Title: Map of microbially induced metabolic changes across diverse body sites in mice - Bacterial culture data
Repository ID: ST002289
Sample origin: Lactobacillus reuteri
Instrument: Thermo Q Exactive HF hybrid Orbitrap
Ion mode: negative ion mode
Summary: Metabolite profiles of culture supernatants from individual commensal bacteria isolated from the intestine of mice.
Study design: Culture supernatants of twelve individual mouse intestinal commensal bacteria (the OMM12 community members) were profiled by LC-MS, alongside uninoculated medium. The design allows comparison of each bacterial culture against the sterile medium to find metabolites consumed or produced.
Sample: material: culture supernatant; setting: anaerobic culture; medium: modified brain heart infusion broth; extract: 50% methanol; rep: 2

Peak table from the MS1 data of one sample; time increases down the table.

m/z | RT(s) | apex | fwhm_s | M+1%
145.931 | 578 | 2.2e4 | 7 | -
224.802 | 578 | 1.7e4 | 80 | -
331.106 | 580 | 1.7e4 | 4 | -
146.927 | 581 | 1.7e4 | 16 | -
179.892 | 582 | 1.2e4 | 87 | -
114.934 | 584 | 2.7e4 | 5 | -
100.914 | 584 | 2.1e4 | 12 | -
115.897 | 584 | 1.4e4 | 4 | -
132.900 | 584 | 2.9e4 | 97 | -
137.891 | 584 | 2.1e4 | 80 | -
312.835 | 585 | 3.7e4 | 73 | -
145.931 | 585 | 1.9e4 | 13 | -
179.055 | 585 | 1.8e4 | 8 | -
115.897 | 585 | 1.6e4 | 16 | -
116.035 | 587 | 3.7e4 | 60 | -
115.945 | 587 | 1.2e4 | 5 | -
114.934 | 588 | 2.5e4 | 11 | -
142.050 | 588 | 1.7e4 | 40 | 14
331.107 | 588 | 1.6e4 | 27 | -
100.926 | 589 | 4.8e4 | 3 | -
115.944 | 590 | 1.5e4 | 9 | -
100.926 | 591 | 4.8e4 | 11 | -
101.941 | 591 | 2.3e4 | 11 | -
179.055 | 591 | 1.6e4 | 5 | -
195.050 | 591 | 1.5e4 | 55 | -
119.907 | 592 | 4.7e4 | 80 | -
328.809 | 592 | 3.0e4 | 80 | -
174.926 | 592 | 1.3e4 | 106 | -
207.836 | 593 | 3.8e4 | 20 | -
146.927 | 596 | 1.3e4 | 8 | -
145.931 | 597 | 1.7e4 | 21 | -
96.969 | 599 | 2.7e4 | 4 | -
100.926 | 600 | 4.1e4 | 5 | -
114.934 | 600 | 2.5e4 | 5 | -
115.897 | 600 | 1.3e4 | 17 | -
113.024 | 602 | 1.7e4 | 3 | -
127.039 | 602 | 1.2e4 | 3 | -
114.934 | 603 | 2.3e4 | 11 | -
97.931 | 603 | 1.8e4 | 17 | -
118.926 | 603 | 1.2e4 | 19 | -
